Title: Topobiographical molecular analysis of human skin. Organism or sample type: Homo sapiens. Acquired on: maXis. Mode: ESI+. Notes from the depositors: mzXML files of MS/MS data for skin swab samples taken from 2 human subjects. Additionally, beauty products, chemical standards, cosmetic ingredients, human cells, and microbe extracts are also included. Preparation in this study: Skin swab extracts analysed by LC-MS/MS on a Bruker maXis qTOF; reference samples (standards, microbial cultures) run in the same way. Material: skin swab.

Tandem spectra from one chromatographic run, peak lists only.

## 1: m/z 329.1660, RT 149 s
  peak_mz     Abund
 105.0344        31
 107.0497       100
 144.0532        12
 145.0627        12
 147.0464        13
 149.0603        33
 149.0959        46
 173.0587        41
 185.0950        18
 186.0965        13
 215.0694        30
 215.1090        14
 233.0835        29
 233.1169        30
 239.1037        15
 257.1160        13
 275.1221        18
 327.0805        15

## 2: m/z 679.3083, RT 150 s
  peak_mz     Abund
 107.0473         5
 175.2258         4
 189.0460         4
 241.0824         4
 337.1066        15
 338.1059         6
 348.1280        10
 349.6571         7
 351.1408       100
 352.1421        25
 353.1440         5
 365.1355        33
 366.1368        11
 455.7272         4
 493.2151         4
 512.2112         7
 513.2039         7
 516.6666         4

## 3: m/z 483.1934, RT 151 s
  peak_mz     Abund
  82.0434        15
 135.0435        15
 137.0618        53
 138.0665        18
 199.1313        14
 252.0693        25
 281.1364        20
 297.1321        26
 303.0958        15
 315.1252        19
 317.1008        14
 351.6902        13
 377.0019        14
 380.6631        15
 414.1568        15
 440.6701        14
 462.7410        14
 481.2599       100

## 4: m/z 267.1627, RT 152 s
  peak_mz     Abund
  93.0692        15
 115.0587        17
 116.0569        17
 117.0530        27
 117.0723        18
 119.0817        17
 123.0834        18
 123.1165        16
 125.0990        18
 161.0635        16
 164.0142        16
 187.0719        16
 189.0980        17
 233.1564        16
 249.1116       100
 250.1142        25
 251.1672        19
 265.1391        46

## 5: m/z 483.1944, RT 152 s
  peak_mz     Abund
 110.0739        16
 135.0504        18
 137.0601        37
 169.0950        16
 182.0502        16
 225.0985        16
 231.1046        16
 237.0992        23
 281.1920        17
 312.1033        18
 327.1232        21
 327.1752        18
 327.2148        17
 336.1775        17
 337.1333        17
 345.1283        22
 464.7448        18
 481.2606       100

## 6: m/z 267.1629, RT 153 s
  peak_mz     Abund
 115.0545        38
 119.0838        28
 128.0654        21
 132.0632        21
 141.0638        21
 151.0078        21
 159.0823        21
 175.1048        41
 187.0691        35
 207.0976        48
 210.1353        29
 216.0799        22
 229.2230        23
 247.0528        21
 249.1141       100
 249.1506        34
 250.1171        49
 265.1440        66

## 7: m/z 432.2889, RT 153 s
  peak_mz     Abund
 133.0856        29
 166.0841        14
 173.1223        13
 177.1115        34
 201.1256        11
 221.1400        18
 249.0665        10
 254.1222        12
 263.1040        10
 283.1743        12
 309.1958        14
 350.6505        11
 371.2214        12
 381.1403        12
 415.2519       100
 416.2513        24
 429.2058        13
 430.2068        17

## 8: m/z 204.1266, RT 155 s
  peak_mz     Abund
 105.0364         5
 126.9674         5
 131.0483         4
 132.1027        10
 143.1063        22
 152.0628         6
 158.1172       100
 159.0610         5
 159.1189         8
 160.0556         5
 167.1062         5
 171.0944         5
 172.0583         5
 175.0943         5
 181.0670         5
 187.1317         5
 202.1846        10
 204.1240         7

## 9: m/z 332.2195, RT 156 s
  peak_mz     Abund
 105.0325        32
 106.0415        11
 109.0956        10
 132.1020        17
 137.0589        12
 147.1212        11
 149.0594       100
 151.0690        12
 157.0891        12
 163.0766        19
 173.1268        10
 194.0711        10
 199.0920        11
 219.1320        13
 223.1694        12
 245.0660        10
 296.1917        11
 298.2042        19

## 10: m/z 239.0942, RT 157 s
  peak_mz     Abund
 103.0547        22
 105.0326        28
 111.1174        28
 119.0470        26
 120.0804        77
 129.0754        26
 135.1198        25
 147.0851        28
 151.0518        26
 163.0759       100
 164.0778        23
 177.1597        25
 184.0707        25
 187.0719        23
 192.1008        31
 223.1326        35
 226.0632        28
 237.1187        23

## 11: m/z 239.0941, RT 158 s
  peak_mz     Abund
  97.1000        30
 105.0319        33
 111.0838        30
 120.0823        74
 121.1016        49
 138.0828        38
 145.0999        30
 163.0743       100
 164.0880        31
 166.0833        88
 170.0573        35
 192.1010        98
 202.1365        34
 207.0939        38
 219.0992        40
 220.1015        60
 228.0737        40
 237.1097        79

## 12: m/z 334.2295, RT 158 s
  peak_mz     Abund
  94.0675        14
 117.0572        15
 135.9995        14
 149.0588       100
 150.0621        18
 158.0545        14
 161.1341        16
 173.1308        18
 187.1499        22
 192.1039        15
 204.0322        15
 219.1317        26
 256.1473        16
 261.1210        15
 278.1727        14
 280.1908        51
 297.1927        15
 298.2011        55

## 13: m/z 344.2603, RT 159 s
  peak_mz     Abund
 105.0337        28
 106.0340        14
 124.9945         9
 146.0596         8
 149.0619         8
 163.0746       100
 164.0775        27
 167.1022        11
 181.0492        26
 185.1668        20
 213.1599        13
 229.0777         9
 229.1564        23
 231.1832         8
 241.1102         8
 245.1832        12
 325.0940         8
 342.2532         9

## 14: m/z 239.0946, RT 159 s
  peak_mz     Abund
 113.0582        41
 120.0775       100
 121.0994        62
 127.0592        44
 149.0497        46
 159.0710        44
 163.0759        92
 163.1531        44
 166.0858        46
 189.0934        43
 192.0999        59
 201.0917        52
 205.1209        43
 219.1017        98
 220.1040        41
 221.1227        62
 223.1368        60
 237.1084        59

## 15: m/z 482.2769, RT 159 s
  peak_mz     Abund
 104.1092        23
 110.0739        23
 195.0529        23
 209.1132        34
 230.0477        23
 239.0982        43
 249.1104        26
 265.1404        44
 267.1556       100
 284.0702        24
 293.1329        26
 305.1102        27
 308.0556        26
 310.1181        23
 391.1308        24
 402.1474        28
 446.2557        28
 479.2374        29

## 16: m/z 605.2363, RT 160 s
  peak_mz     Abund
 110.0718        37
 144.0597        34
 159.0835        34
 160.0480        42
 199.0779        40
 221.1135        81
 251.1218        46
 265.1375        36
 267.1607        45
 295.6917        36
 301.1083        36
 365.1351       100
 431.2538        37
 435.7000        36
 555.2261        40
 563.2904        45
 565.3972        37
 602.7159        61

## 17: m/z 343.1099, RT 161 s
  peak_mz     Abund
 105.0347        48
 106.0383        12
 140.0471        16
 152.0309         7
 163.0747       100
 164.0768        16
 172.0580         7
 181.0498        58
 182.0509         9
 183.1528         7
 185.1636        22
 202.0770        10
 213.1578        15
 227.0897        11
 245.1850         8
 266.1866         8
 325.0843        23
 341.1939        11

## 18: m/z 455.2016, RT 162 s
  peak_mz     Abund
 122.0399         7
 146.1076         8
 159.0384         6
 181.0517         7
 210.1756         7
 238.7878         8
 239.0883       100
 240.0880        19
 260.1451         7
 267.1640         8
 287.0842         6
 320.1035         8
 329.1526         7
 423.1904         8
 437.2039        12
 453.2448        11
 453.6781         7
 455.1990        37

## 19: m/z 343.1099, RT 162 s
  peak_mz     Abund
 105.0339        54
 123.0061        12
 127.0405        18
 155.0724        14
 163.0746       100
 164.0791        27
 181.0491       100
 182.0514        11
 183.0554        13
 185.1658        18
 186.1672        17
 197.1133        10
 199.0589        13
 211.1452        14
 213.1591        33
 261.0181        10
 325.0886        29
 341.1897        11

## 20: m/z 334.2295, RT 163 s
  peak_mz     Abund
  96.0116         9
 107.0484        20
 109.0997        12
 118.9254        10
 120.0848        14
 149.0599       100
 163.1646         9
 187.1469        12
 223.1718        18
 224.1686        12
 241.1827        13
 280.1947        14
 298.2032        38
 299.1483        11
 299.2069        11
 311.1905        14
 316.2126        11
 318.8202         9

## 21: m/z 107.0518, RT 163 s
  peak_mz     Abund
  88.9550         3
  95.9980         3
 105.0336        14
 105.0690         5
 107.0490       100

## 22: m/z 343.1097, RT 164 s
  peak_mz     Abund
 105.0333        27
 106.0365         7
 125.0034         5
 163.0745       100
 164.0802        17
 181.0498        52
 183.1116         8
 185.1662        14
 199.0619         8
 213.1594        19
 227.1706         9
 245.1828         7
 293.1806         6
 296.9925         6
 304.0865         6
 325.0940        15
 325.1678         6
 341.1819         9

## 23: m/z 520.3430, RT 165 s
  peak_mz     Abund
  98.0841         6
 123.0481         6
 133.0862        26
 177.1140        15
 181.0494         8
 221.1405        21
 222.1401         9
 265.1614        10
 327.0782         6
 353.2204         8
 397.2508         8
 398.2415         6
 415.2574         7
 459.2859        11
 470.0323         6
 498.4820         8
 503.3052       100
 504.3089        25

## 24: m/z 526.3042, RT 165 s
  peak_mz     Abund
 121.0710        55
 139.0448        43
 199.1033        43
 220.1028        66
 267.1568       100
 281.1362        43
 282.1398        72
 283.1490        70
 284.1543        47
 325.0845        45
 331.1276        49
 380.0968        47
 407.1353        55
 438.0901        47
 453.2050        45
 470.6662        53
 512.2321        47
 522.7908        57

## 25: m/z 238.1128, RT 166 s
  peak_mz     Abund
  91.0546         6
 103.0534        12
 105.0329        13
 120.0809       100
 120.9835         6
 121.0830        18
 128.0586         6
 154.0924         6
 163.0755        10
 166.0862        37
 167.0916         8
 174.9890         6
 192.1008        86
 192.1409         6
 193.1066        23
 219.0996        13
 221.1605         6
 226.9490         8

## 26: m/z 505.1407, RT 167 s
  peak_mz     Abund
  91.0564         8
 122.0268         9
 127.0839         7
 133.1026         7
 137.0962         9
 147.0489         7
 173.0898         7
 177.0652         7
 181.0513        14
 204.0094         7
 240.1263         8
 247.0903         8
 261.1467         8
 267.1186         8
 304.1039         8
 468.9724        11
 484.6985         8
 505.1345       100

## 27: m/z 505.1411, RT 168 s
  peak_mz     Abund
 121.0250        50
 121.1015        52
 129.1052        60
 153.0511        50
 169.0587        62
 209.1592        67
 213.1813        56
 214.0357        50
 218.0925        52
 261.1112       100
 263.1329        65
 267.1598        87
 272.9968        52
 311.1238        52
 334.1533        65
 360.1150        58
 385.0319        52
 442.2155        58

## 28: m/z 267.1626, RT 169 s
  peak_mz     Abund
  97.0314        19
 119.0795        19
 121.1075        34
 128.0599        18
 130.0645        19
 144.0575        22
 145.0688        19
 151.0447        18
 155.0788        18
 167.1074        19
 180.1344        19
 205.0810        18
 217.0982        19
 221.1512        21
 249.1106       100
 250.1107        18
 250.1459        18
 265.1393        43

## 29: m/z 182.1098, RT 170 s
  peak_mz     Abund
 101.0957         2
 103.9957         1
 104.0261         1
 107.0701        14
 113.0278         3
 115.8535         1
 123.0062         1
 123.0815         1
 129.0212         2
 138.0338         1
 145.1247         2
 154.0745         9
 163.0227         2
 163.1328       100
 164.1361        15
 167.0992         1
 175.0634         2
 182.1060        49

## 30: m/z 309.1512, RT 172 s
  peak_mz     Abund
  99.0811        26
 121.0439        26
 133.1026        27
 157.0885        28
 168.1422        28
 176.9805        28
 182.1078       100
 189.0733        28
 206.0822        33
 209.1161        29
 218.0779        27
 221.1023        30
 222.1192        27
 231.0955        27
 254.1539        28
 275.0871        28
 292.1363        40
 307.1518        50
